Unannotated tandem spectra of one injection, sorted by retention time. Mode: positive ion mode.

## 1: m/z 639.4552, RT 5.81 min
m/z: 639.4562, 621.4583, 447.3907, 362.2426, 362.1947, 361.2320, 361.1906, 360.2263, 359.2542, 359.2165, 323.1991, 212.1184, 109.1021, 81.0704
relative abundance: 933, 61, 72, 209, 24, 1000, 59, 70, 41, 225, 22, 100, 20, 27

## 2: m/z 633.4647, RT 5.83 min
m/z: 633.4681, 615.4682, 528.2255, 528.1489, 357.2033, 353.2355, 339.2532, 335.2250, 147.0819, 90.9770, 57.0705
relative abundance: 1000, 150, 51, 39, 42, 61, 42, 170, 34, 32, 33

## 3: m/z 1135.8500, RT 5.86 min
m/z: 963.3547, 807.9505, 641.4740, 640.4608, 639.4562, 617.4800, 543.4086, 362.2430, 361.2319, 360.2253, 359.2168, 261.1456, 247.0905, 62.9824
relative abundance: 33, 34, 37, 424, 1000, 60, 40, 175, 780, 53, 387, 89, 42, 58

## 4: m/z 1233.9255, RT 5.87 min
m/z: 1017.1174, 992.7625, 855.0029, 640.4601, 639.4553, 617.4854, 362.2402, 361.8753, 361.2318, 360.2249, 359.2169, 335.3746, 195.8983, 104.0009
relative abundance: 44, 46, 39, 438, 1000, 197, 83, 45, 695, 82, 568, 41, 32, 39

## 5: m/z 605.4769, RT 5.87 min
m/z: 605.4760, 565.3936, 340.2588, 339.2500, 337.2407, 330.2631, 325.2354, 325.2058, 132.0717, 101.9601
relative abundance: 958, 59, 208, 1000, 47, 36, 222, 34, 37, 29

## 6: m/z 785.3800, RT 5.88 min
m/z: 712.3162, 619.4953, 618.4791, 617.4740, 340.2568, 339.2506, 337.2383, 329.9727, 323.7575, 218.0830, 184.0764, 163.1979, 125.9029, 86.0965
relative abundance: 43, 90, 398, 1000, 45, 262, 50, 39, 39, 36, 254, 37, 46, 57

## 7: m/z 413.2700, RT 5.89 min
m/z: 413.2740, 395.3154, 377.3025, 374.2433, 373.2326, 336.6769, 327.2256, 301.1446, 289.2411, 265.1073, 236.0033, 90.9773, 81.8762, 69.0453
relative abundance: 1000, 86, 84, 73, 421, 70, 873, 307, 67, 66, 66, 777, 74, 75

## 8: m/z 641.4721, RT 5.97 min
m/z: 641.4722, 362.2354, 361.2320, 325.2103
relative abundance: 244, 225, 1000, 48

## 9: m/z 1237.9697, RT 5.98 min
m/z: 1077.6331, 643.4909, 642.4784, 641.4709, 620.5084, 619.4911, 362.2351, 361.2320, 359.2202, 339.2575, 325.2166
relative abundance: 24, 26, 178, 503, 29, 114, 162, 1000, 26, 68, 75

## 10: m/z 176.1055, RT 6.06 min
m/z: 176.1077, 153.0916, 136.0880, 136.0499, 135.0791, 135.0043, 134.0713, 119.0500, 107.9679, 95.0611, 94.0534, 88.0214, 82.0526, 58.0657
relative abundance: 759, 51, 70, 80, 1000, 65, 607, 66, 150, 194, 158, 264, 453, 48

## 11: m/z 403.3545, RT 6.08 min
m/z: 295.7829, 226.9547, 176.2147, 171.0688, 158.9639, 95.0862, 90.9765, 64.9780
relative abundance: 49, 252, 44, 48, 977, 51, 1000, 70

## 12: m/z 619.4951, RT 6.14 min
m/z: 619.4924, 499.9298, 445.1065, 399.3572, 343.2216, 341.2055, 340.2534, 339.2501, 232.1985, 90.9304, 73.0292, 62.9827
relative abundance: 591, 22, 20, 22, 207, 155, 216, 1000, 22, 22, 88, 22

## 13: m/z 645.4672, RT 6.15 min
m/z: 645.4658, 619.6980, 537.8952, 489.4094, 373.2368, 367.2878, 342.0593, 340.6530, 333.2075, 327.2321, 169.2213, 90.9772
relative abundance: 1000, 54, 57, 53, 247, 101, 53, 62, 86, 283, 58, 216

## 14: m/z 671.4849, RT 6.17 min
m/z: 671.4849, 587.5977, 484.8339, 473.3918, 389.2343, 343.2254, 333.2082, 321.1611, 168.0344, 119.0867, 90.9773, 57.0707
relative abundance: 1000, 50, 54, 56, 88, 67, 227, 49, 46, 62, 96, 51

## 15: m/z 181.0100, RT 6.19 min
m/z: 148.9617, 141.9833, 140.9960, 140.0698, 139.9879, 131.9744, 125.9737, 118.9674, 117.9805, 116.9719, 114.9570, 113.9635, 98.9623, 57.9356
relative abundance: 59, 65, 143, 37, 802, 56, 53, 166, 41, 1000, 30, 130, 80, 34

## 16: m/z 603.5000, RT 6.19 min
m/z: 514.4794, 467.3560, 427.9364, 325.2112, 324.2037, 323.1960, 267.1364, 222.7616, 116.9933, 90.9771, 77.9694
relative abundance: 136, 180, 134, 151, 1000, 141, 878, 158, 231, 222, 223

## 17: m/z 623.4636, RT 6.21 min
m/z: 623.4623, 614.7628, 534.5643, 426.7005, 344.2327, 343.2267, 323.2054, 309.0198, 290.2429, 217.0848, 90.9770, 59.9890, 56.0246, 53.9989
relative abundance: 1000, 89, 74, 81, 98, 116, 68, 75, 71, 90, 72, 61, 48, 47

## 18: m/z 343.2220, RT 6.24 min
m/z: 343.2219, 299.2000, 238.0489, 221.1496, 133.0871, 107.9677, 90.9775, 78.9219
relative abundance: 1000, 70, 46, 44, 40, 153, 174, 44

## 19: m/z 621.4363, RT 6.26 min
m/z: 344.2322, 343.2215, 341.2114, 264.2718, 184.0748, 133.0809, 94.9611, 90.9772, 83.9698, 62.9824
relative abundance: 87, 1000, 289, 58, 55, 51, 43, 54, 40, 67

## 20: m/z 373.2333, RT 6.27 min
m/z: 373.2359, 328.2297, 327.2264, 232.0516, 201.2573, 158.9656, 107.9673, 90.9765
relative abundance: 156, 173, 876, 21, 22, 94, 22, 1000

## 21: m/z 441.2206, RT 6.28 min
m/z: 374.2393, 373.2314, 328.2349, 327.2273, 325.8925, 306.8959, 158.9650, 118.0543, 94.0528, 90.9765, 73.0287, 61.9483, 59.0610, 57.0705
relative abundance: 73, 572, 229, 659, 54, 62, 67, 35, 42, 1000, 37, 28, 54, 47

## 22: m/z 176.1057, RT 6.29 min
m/z: 176.1077, 161.0833, 136.0846, 136.0498, 135.0792, 134.0714, 119.0502, 108.0689, 107.9671, 95.0612, 94.0534, 88.0223, 82.0527, 68.0501
relative abundance: 590, 47, 56, 107, 1000, 486, 64, 61, 95, 202, 138, 202, 335, 37

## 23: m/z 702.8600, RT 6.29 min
m/z: 522.5214, 283.2852, 282.2829, 266.2749, 265.2711, 264.2677, 264.2425, 253.2737, 252.2706, 226.9513, 184.0760, 158.9639, 91.0574, 90.9766
relative abundance: 62, 44, 50, 427, 1000, 776, 52, 61, 62, 435, 48, 365, 43, 385

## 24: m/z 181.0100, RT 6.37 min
m/z: 159.9710, 148.9637, 141.9852, 140.9961, 139.9879, 139.0758, 131.9760, 125.9738, 118.9675, 116.9719, 114.9570, 113.9637, 98.9613, 57.9356
relative abundance: 38, 47, 79, 165, 823, 41, 61, 55, 160, 1000, 32, 145, 74, 37

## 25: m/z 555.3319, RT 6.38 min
m/z: 503.6935, 498.2840, 497.2788, 441.2200, 226.9544, 217.0831, 216.9261, 170.1456, 158.9663, 148.9834, 90.9772, 89.0600, 80.9482
relative abundance: 46, 343, 1000, 68, 52, 66, 99, 44, 58, 79, 196, 48, 52

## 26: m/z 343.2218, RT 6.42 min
m/z: 343.2218, 299.1970, 175.8264, 152.1297, 132.0458, 107.9676, 103.0379, 92.8881, 90.9773, 84.0719, 66.9924
relative abundance: 1000, 100, 46, 46, 41, 90, 41, 40, 185, 37, 38

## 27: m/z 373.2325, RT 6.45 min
m/z: 373.2355, 329.2476, 328.2289, 327.2264, 327.1677, 302.0183, 274.0367, 208.0621, 187.1782, 158.9653, 147.0180, 118.8492, 90.9766, 84.0711
relative abundance: 173, 26, 168, 930, 28, 25, 23, 24, 23, 46, 24, 21, 1000, 20

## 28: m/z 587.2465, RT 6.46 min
m/z: 583.5710, 520.2636, 519.2615, 419.9288, 386.2762, 315.1944, 257.7584, 113.0717, 92.0736, 55.0653
relative abundance: 60, 338, 1000, 58, 44, 106, 49, 54, 45, 34

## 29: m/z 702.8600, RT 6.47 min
m/z: 466.8398, 362.9327, 355.0763, 335.2222, 299.0649, 294.9409, 231.8198, 226.9511, 226.9308, 207.9626, 158.9639, 91.0577, 90.9765, 79.9562
relative abundance: 35, 38, 34, 65, 42, 120, 31, 1000, 56, 32, 702, 48, 691, 29

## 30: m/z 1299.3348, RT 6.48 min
m/z: 361.0334, 359.0262, 357.0676, 356.0718, 355.0689, 301.0639, 300.0657, 299.0601, 287.0105, 285.0091, 167.0552, 93.0550, 91.0572, 73.0475
relative abundance: 152, 241, 289, 195, 199, 150, 172, 251, 137, 230, 240, 130, 1000, 179

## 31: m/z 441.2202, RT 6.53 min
m/z: 429.9860, 429.9207, 374.2415, 373.2322, 328.2353, 327.2265, 213.9636, 158.9653, 121.0654, 99.8697, 90.9766, 73.0291, 59.0611
relative abundance: 49, 42, 164, 729, 236, 952, 36, 76, 49, 34, 1000, 39, 78

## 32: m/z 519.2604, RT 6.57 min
m/z: 519.2607, 383.1954, 363.1764, 315.1958, 90.9772, 84.9165, 80.9482, 75.0461, 72.0287
relative abundance: 1000, 57, 63, 209, 119, 45, 44, 43, 41

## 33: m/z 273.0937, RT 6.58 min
m/z: 273.0936, 233.0793, 203.1446, 163.0016, 150.1026, 118.9723, 88.0763, 60.9121, 52.0694
relative abundance: 1000, 11, 11, 7, 56, 8, 8, 6, 6

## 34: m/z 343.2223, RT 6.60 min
m/z: 343.2210, 299.2000, 262.9508, 233.1143, 90.9773, 89.0602
relative abundance: 1000, 192, 51, 48, 238, 67

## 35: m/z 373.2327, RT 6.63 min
m/z: 373.2341, 359.0996, 328.2356, 327.2258, 158.9656, 125.0429, 123.8951, 90.9765
relative abundance: 198, 25, 166, 821, 35, 21, 23, 1000

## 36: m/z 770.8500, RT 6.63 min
m/z: 456.9169, 399.0310, 362.9311, 313.2782, 294.9413, 279.2632, 227.9572, 226.9512, 226.9309, 158.9639, 138.1399, 103.8598, 90.9765, 70.0229
relative abundance: 36, 35, 42, 33, 120, 42, 42, 1000, 66, 686, 30, 37, 660, 27

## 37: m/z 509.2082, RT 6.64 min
m/z: 467.5417, 374.2402, 373.2315, 333.8730, 328.2344, 327.2253, 237.7429, 158.9657, 151.9621, 150.0131, 149.9705, 90.9765, 85.1019, 71.0857
relative abundance: 58, 100, 772, 46, 170, 913, 45, 76, 43, 45, 43, 1000, 42, 44

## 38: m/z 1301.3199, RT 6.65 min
m/z: 1146.8872, 601.0709, 361.0314, 359.0299, 358.0734, 357.0734, 355.0727, 301.0617, 299.0641, 287.0090, 285.0117, 93.0548, 91.0573, 73.0475
relative abundance: 96, 97, 289, 125, 127, 268, 131, 150, 219, 121, 96, 108, 1000, 299

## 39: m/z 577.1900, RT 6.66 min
m/z: 374.2421, 373.2323, 328.2344, 327.2253, 171.9507, 158.9657, 137.8909, 90.9766
relative abundance: 232, 1000, 96, 983, 58, 234, 57, 869

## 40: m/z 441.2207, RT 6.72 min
m/z: 374.2417, 373.2324, 328.2359, 327.2262, 306.9405, 163.8339, 158.9650, 141.8316, 90.9765, 73.0289, 66.0543, 57.0337
relative abundance: 135, 519, 187, 885, 41, 32, 56, 33, 1000, 42, 28, 27

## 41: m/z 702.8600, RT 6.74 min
m/z: 553.1734, 362.9326, 337.7976, 294.9429, 279.0446, 226.9510, 158.9639, 91.0579, 90.9765
relative abundance: 28, 91, 23, 104, 23, 1000, 742, 31, 750

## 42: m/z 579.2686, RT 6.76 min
m/z: 238.9542, 216.8507, 164.9204, 158.9655, 142.9386, 130.9118, 92.8826, 90.9772
relative abundance: 30, 32, 1000, 39, 209, 28, 35, 145

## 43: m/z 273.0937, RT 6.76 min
m/z: 273.0936, 233.0778, 150.1044, 118.9725, 90.9774, 68.0503
relative abundance: 1000, 16, 68, 10, 13, 8

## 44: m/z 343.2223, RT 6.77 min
m/z: 343.2214, 299.1988, 294.0070, 222.9614, 107.9668, 90.9770, 61.0298
relative abundance: 1000, 146, 65, 73, 85, 127, 69

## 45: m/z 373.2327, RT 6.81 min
m/z: 373.2341, 328.2297, 327.2327, 327.1914, 195.1847, 108.9202, 90.9777
relative abundance: 278, 279, 862, 105, 45, 35, 1000

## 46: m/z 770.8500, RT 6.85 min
m/z: 523.2061, 362.9319, 294.9425, 271.1680, 227.9586, 226.9512, 226.9308, 198.0910, 158.9638, 139.1788, 90.9766
relative abundance: 26, 93, 106, 24, 39, 1000, 53, 96, 581, 24, 621

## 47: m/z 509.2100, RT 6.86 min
m/z: 461.8726, 374.2382, 373.2317, 328.2339, 327.2262, 282.2809, 254.2500, 185.9546, 142.9398, 90.9765, 89.0604, 85.0766, 63.9315
relative abundance: 50, 131, 897, 193, 848, 82, 67, 61, 66, 1000, 56, 47, 46

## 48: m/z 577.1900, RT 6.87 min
m/z: 567.1164, 404.4183, 374.2419, 373.2319, 328.2341, 327.2264, 261.2944, 226.9539, 209.0786, 184.8280, 164.9203, 142.9395, 129.9426, 90.9766
relative abundance: 57, 56, 264, 1000, 186, 791, 54, 60, 52, 49, 679, 108, 55, 777

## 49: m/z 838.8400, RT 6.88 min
m/z: 570.1216, 362.9293, 326.8063, 304.7603, 294.9410, 226.9512, 184.0746, 158.9661, 90.9765, 73.0291
relative abundance: 42, 76, 36, 32, 125, 1000, 69, 676, 667, 67

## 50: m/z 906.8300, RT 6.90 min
m/z: 455.8112, 386.9216, 362.9322, 294.9405, 226.9511, 212.9867, 158.9639, 140.9227, 90.9766
relative abundance: 68, 67, 210, 101, 1000, 55, 737, 60, 687

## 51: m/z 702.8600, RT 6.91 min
m/z: 362.9320, 355.0701, 294.9384, 227.9572, 226.9512, 226.9310, 167.0576, 158.9639, 90.9765
relative abundance: 124, 20, 132, 30, 1000, 53, 23, 827, 807

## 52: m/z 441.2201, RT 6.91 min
m/z: 430.8995, 374.2414, 373.2324, 328.2353, 327.2263, 158.9654, 121.0662, 90.9765, 73.0289, 59.0611
relative abundance: 38, 170, 646, 203, 834, 64, 35, 1000, 43, 188

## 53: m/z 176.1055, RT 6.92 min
m/z: 176.1076, 161.0831, 153.0911, 136.0870, 136.0498, 135.0793, 135.0046, 134.0713, 108.0687, 107.9678, 95.0601, 94.0533, 88.0223, 82.0525
relative abundance: 672, 90, 60, 64, 56, 1000, 64, 479, 58, 157, 324, 137, 184, 387

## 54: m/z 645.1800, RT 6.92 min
m/z: 624.1891, 567.2898, 442.2267, 374.2436, 373.2326, 328.2317, 327.2272, 283.8145, 262.2559, 164.9226, 155.1992, 90.9765, 76.9033, 64.0645
relative abundance: 61, 67, 73, 313, 1000, 95, 747, 75, 306, 290, 62, 590, 56, 61

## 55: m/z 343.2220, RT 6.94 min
m/z: 343.2214, 303.9280, 299.1988, 219.2397, 115.1132, 107.9675, 90.9772, 89.0604, 86.0188
relative abundance: 1000, 50, 184, 47, 49, 51, 214, 83, 42

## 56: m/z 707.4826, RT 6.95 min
m/z: 641.5123, 640.4988, 639.4954, 325.2131, 307.9480, 228.1186, 113.1536, 90.9765, 73.0292
relative abundance: 54, 342, 1000, 41, 33, 30, 30, 244, 169

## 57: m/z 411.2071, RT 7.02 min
m/z: 393.2986, 345.2040, 344.2305, 343.2206, 325.2126, 299.1990, 266.0233, 217.9277, 90.9773, 75.0879, 72.0369
relative abundance: 79, 101, 257, 1000, 87, 75, 59, 67, 254, 58, 57

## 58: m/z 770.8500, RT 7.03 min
m/z: 430.9193, 362.9325, 294.9435, 264.2717, 227.9566, 226.9512, 226.9312, 204.1167, 198.0891, 158.9640, 135.8891, 109.9610, 90.9765
relative abundance: 44, 102, 123, 24, 21, 1000, 58, 20, 227, 679, 20, 20, 602

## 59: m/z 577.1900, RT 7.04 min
m/z: 526.6543, 483.1367, 374.2402, 373.2321, 361.0135, 328.2327, 327.2258, 217.7460, 200.0947, 198.8016, 164.9222, 158.9657, 90.9766, 86.0553
relative abundance: 62, 59, 208, 948, 71, 72, 1000, 58, 55, 53, 92, 66, 798, 58

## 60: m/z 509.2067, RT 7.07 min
m/z: 489.1867, 450.3047, 374.2413, 374.2000, 373.2315, 328.2354, 327.2261, 270.9818, 230.1410, 132.0117, 90.9765, 89.8621, 85.1014, 61.9449
relative abundance: 54, 57, 209, 50, 841, 234, 811, 45, 50, 42, 1000, 46, 49, 39

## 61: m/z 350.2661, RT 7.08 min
m/z: 350.2664, 311.1266, 305.2674, 304.2599, 283.0914, 151.1136, 147.0057, 104.9583, 90.9771, 85.9160, 52.9844, 51.9065
relative abundance: 1000, 186, 128, 915, 63, 54, 55, 48, 74, 47, 52, 35

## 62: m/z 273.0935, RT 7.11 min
m/z: 273.0935, 258.2021, 233.0791, 185.8118, 150.1028, 126.1260, 118.9726, 93.9470
relative abundance: 1000, 8, 27, 7, 41, 5, 11, 5

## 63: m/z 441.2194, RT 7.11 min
m/z: 434.4005, 374.2418, 373.2320, 328.2359, 327.2263, 312.7820, 271.1568, 229.1411, 170.9671, 158.9652, 136.1819, 121.0657, 90.9765, 59.0611
relative abundance: 44, 153, 711, 192, 952, 39, 47, 39, 42, 70, 37, 40, 1000, 167

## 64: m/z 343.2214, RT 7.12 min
m/z: 343.2217, 337.9296, 299.1994, 107.9676, 90.9773, 74.0982, 72.9489
relative abundance: 1000, 45, 168, 62, 211, 31, 31

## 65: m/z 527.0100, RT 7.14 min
m/z: 346.9635, 323.0516, 255.0574, 165.1516, 158.9653, 120.9882, 90.9772
relative abundance: 74, 285, 1000, 63, 78, 90, 147

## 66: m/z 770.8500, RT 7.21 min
m/z: 494.5731, 362.9326, 294.9427, 227.9571, 226.9512, 226.9310, 198.0913, 158.9638, 90.9764
relative abundance: 25, 94, 122, 38, 1000, 51, 42, 680, 775

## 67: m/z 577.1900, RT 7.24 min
m/z: 460.1559, 374.2425, 373.2324, 328.2359, 327.2262, 283.2609, 140.0386, 90.9765
relative abundance: 52, 114, 1000, 106, 742, 61, 53, 710

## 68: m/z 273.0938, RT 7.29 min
m/z: 273.0937, 233.0778, 223.2789, 203.1440, 201.1662, 191.2111, 150.1025, 118.9724, 113.9004, 90.9770, 62.9824
relative abundance: 1000, 14, 6, 6, 9, 6, 42, 13, 5, 6, 7

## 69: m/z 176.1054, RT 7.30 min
m/z: 176.1052, 136.0842, 136.0491, 135.0792, 135.0050, 134.0713, 108.0689, 107.9667, 95.0610, 94.0533, 93.0453, 90.9772, 88.0214, 82.0526
relative abundance: 732, 68, 44, 1000, 140, 401, 60, 283, 226, 147, 46, 40, 277, 343

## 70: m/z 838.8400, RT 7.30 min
m/z: 661.2927, 430.9186, 362.9328, 294.9373, 226.9511, 184.0761, 158.9639, 90.9765, 73.0289
relative abundance: 27, 36, 152, 176, 1000, 28, 659, 659, 29

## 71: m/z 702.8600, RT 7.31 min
m/z: 362.9271, 294.9377, 227.9580, 226.9513, 226.9309, 159.9686, 158.9640, 90.9765
relative abundance: 85, 110, 47, 1000, 45, 21, 693, 736

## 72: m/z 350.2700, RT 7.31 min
m/z: 350.2659, 334.1000, 311.2003, 311.1300, 305.2691, 304.2597, 214.9293, 147.0034, 90.9771, 58.0852
relative abundance: 1000, 46, 55, 172, 203, 835, 48, 45, 101, 39

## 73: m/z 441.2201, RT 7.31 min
m/z: 374.2419, 373.2328, 328.2353, 327.2260, 253.2092, 238.9543, 238.9105, 167.0089, 158.9645, 90.9766, 85.1015, 73.0287, 59.0612
relative abundance: 204, 863, 200, 888, 39, 38, 40, 33, 91, 1000, 44, 36, 231

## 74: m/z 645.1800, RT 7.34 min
m/z: 374.2429, 373.2322, 328.2344, 327.2263, 202.2020, 90.9775
relative abundance: 303, 1000, 242, 744, 59, 721

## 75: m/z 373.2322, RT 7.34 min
m/z: 344.6851, 328.2297, 327.2261, 158.9652, 90.9765, 76.0317
relative abundance: 25, 249, 1000, 30, 995, 20

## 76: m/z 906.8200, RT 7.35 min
m/z: 506.4480, 362.9303, 355.0763, 299.0624, 294.9430, 285.0134, 251.1379, 239.0964, 226.9511, 226.9310, 166.0532, 158.9638, 91.0582, 90.9765
relative abundance: 30, 65, 31, 31, 150, 31, 29, 67, 1000, 70, 35, 617, 47, 536

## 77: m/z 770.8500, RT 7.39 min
m/z: 362.9252, 294.9380, 226.9512, 226.9308, 158.9640, 90.9765
relative abundance: 102, 140, 1000, 47, 655, 590

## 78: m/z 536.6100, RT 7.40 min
m/z: 536.6119, 495.5771, 412.1393, 355.0178, 341.7728, 331.0442, 324.2727, 314.8867, 282.2809, 191.9562, 158.9652, 133.0879, 128.9548, 90.9773
relative abundance: 1000, 119, 65, 59, 61, 63, 59, 58, 132, 63, 86, 56, 80, 135

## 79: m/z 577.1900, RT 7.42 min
m/z: 441.2272, 379.8589, 374.2419, 373.2313, 328.2345, 327.2261, 201.9358, 158.9653, 113.9328, 90.9766, 86.9578, 69.9912, 63.8952, 62.9926
relative abundance: 82, 54, 210, 1000, 236, 810, 59, 102, 50, 780, 45, 40, 42, 43

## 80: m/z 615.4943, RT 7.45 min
m/z: 615.4950, 402.8288, 345.2051, 343.2214, 312.6993, 158.9652, 90.9773, 61.0667, 57.0335
relative abundance: 1000, 75, 252, 580, 56, 86, 259, 48, 45

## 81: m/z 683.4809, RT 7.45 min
m/z: 627.8569, 617.5096, 616.4979, 615.4959, 479.9378, 474.8794, 428.1700, 345.2037, 343.2273, 296.8256, 244.2859, 220.8893, 97.1097, 90.9765
relative abundance: 52, 66, 570, 1000, 53, 49, 52, 96, 226, 52, 50, 47, 44, 361

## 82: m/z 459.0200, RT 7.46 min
m/z: 436.5141, 323.0469, 255.0616, 189.0523, 147.9588, 133.0862, 130.8255, 120.9879, 118.9725, 90.9774
relative abundance: 55, 161, 1000, 82, 44, 59, 47, 74, 54, 230

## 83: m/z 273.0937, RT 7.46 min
m/z: 273.0938, 233.0779, 232.1581, 231.0976, 220.9898, 199.9660, 150.1028, 135.0827, 118.9728, 96.8715, 95.0014, 90.9771, 62.9824, 62.0606
relative abundance: 1000, 7, 7, 7, 6, 6, 50, 8, 11, 6, 6, 8, 6, 6

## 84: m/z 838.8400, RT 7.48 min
m/z: 431.3648, 430.9191, 362.9325, 294.9387, 288.8926, 228.9246, 226.9513, 226.9307, 184.0757, 158.9640, 90.9765
relative abundance: 33, 51, 146, 192, 27, 27, 1000, 50, 36, 619, 563

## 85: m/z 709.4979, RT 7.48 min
m/z: 685.1163, 652.9101, 643.5318, 642.5134, 641.5107, 626.4163, 332.2197, 325.2169, 231.8740, 153.9939, 90.9766, 67.8941
relative abundance: 34, 33, 37, 585, 1000, 35, 31, 45, 31, 28, 291, 24

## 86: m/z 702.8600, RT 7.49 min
m/z: 362.9325, 294.9382, 227.9580, 226.9514, 226.9312, 158.9639, 90.9765
relative abundance: 72, 102, 64, 1000, 44, 710, 733

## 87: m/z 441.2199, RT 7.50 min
m/z: 414.0763, 374.2431, 373.2316, 328.2347, 327.2264, 305.7589, 305.6988, 271.1558, 265.7144, 158.9649, 90.9765, 73.0291, 62.9822, 59.0608
relative abundance: 46, 258, 842, 268, 927, 50, 54, 57, 46, 82, 1000, 47, 43, 290

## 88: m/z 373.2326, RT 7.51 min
m/z: 373.2373, 329.2462, 328.2294, 327.2264, 236.9082, 90.9765, 56.0787
relative abundance: 200, 23, 296, 904, 31, 1000, 21

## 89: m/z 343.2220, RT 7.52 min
m/z: 343.2218, 299.1993, 90.9773
relative abundance: 1000, 249, 199

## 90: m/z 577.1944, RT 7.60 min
m/z: 505.0786, 374.2423, 373.2319, 356.3605, 328.2331, 327.2260, 144.0505, 106.1472, 90.9764, 54.9942
relative abundance: 67, 248, 1000, 82, 111, 919, 69, 57, 788, 50

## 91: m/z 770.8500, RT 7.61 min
m/z: 430.9211, 362.9335, 294.9427, 264.2714, 250.2564, 236.2401, 227.9570, 226.9513, 226.9306, 158.9640, 90.9765
relative abundance: 27, 78, 104, 25, 65, 64, 27, 1000, 47, 629, 536

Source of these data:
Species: Homo sapiens
Mass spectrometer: Q Exactive
Preparation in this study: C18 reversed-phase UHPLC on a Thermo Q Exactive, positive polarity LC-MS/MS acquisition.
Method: C18 RP-UHPLC, positive mode, Q Exactive
Material: blood plasma
Study: ONR HumanStudy
MassIVE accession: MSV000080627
